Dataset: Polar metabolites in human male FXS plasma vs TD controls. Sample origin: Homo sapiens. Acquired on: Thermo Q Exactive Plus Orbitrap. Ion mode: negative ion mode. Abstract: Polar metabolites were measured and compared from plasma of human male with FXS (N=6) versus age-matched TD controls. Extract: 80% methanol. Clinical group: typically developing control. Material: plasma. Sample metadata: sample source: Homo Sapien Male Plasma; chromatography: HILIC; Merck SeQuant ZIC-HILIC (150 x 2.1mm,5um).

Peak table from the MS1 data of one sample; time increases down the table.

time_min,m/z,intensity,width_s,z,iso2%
6.21,224.027,1.0e5,16,-,-
6.21,259.130,7.2e4,17,-,-
6.21,219.018,6.5e4,6,-,-
6.23,153.030,6.3e5,16,-,-
6.23,163.066,1.4e5,13,-,-
6.23,215.067,1.2e5,14,-,-
6.23,89.036,1.2e5,89,-,-
6.23,127.075,1.0e5,20,-,-
6.23,117.055,9.3e4,31,-,-
6.23,148.043,9.1e4,6,-,-
6.23,340.203,8.2e4,98,-,-
6.23,244.059,7.6e4,7,-,-
6.25,82.040,7.3e5,9,-,-
6.25,147.067,6.9e5,11,-,-
6.25,124.050,6.5e5,13,-,-
6.25,81.044,6.4e5,20,-,-
6.25,108.019,6.4e5,11,-,-
6.25,198.078,5.1e5,9,-,-
6.25,187.062,4.6e5,9,-,-
6.25,172.062,4.4e5,11,-,-
6.25,146.035,4.2e5,9,-,-
6.25,190.073,3.5e5,11,-,-
6.25,135.944,3.5e5,59,-,-
6.25,214.073,3.3e5,9,-,-
6.25,150.030,3.1e5,9,-,-
6.25,123.019,3.0e5,9,-,-
6.25,133.040,3.0e5,9,-,-
6.25,213.089,3.0e5,11,-,-
6.25,164.046,2.9e5,9,-,-
6.25,158.046,2.9e5,11,-,-
6.25,76.003,2.8e5,7,-,-
6.25,152.046,2.8e5,9,-,-
6.25,196.062,2.5e5,7,-,-
6.25,135.066,2.5e5,9,-,-
6.25,185.082,2.4e5,17,-,-
6.25,108.055,2.4e5,13,-,-
6.25,228.089,2.2e5,7,-,-
6.25,96.055,2.2e5,11,-,-
6.25,174.066,2.1e5,9,-,-
6.25,205.072,2.1e5,10,-,-
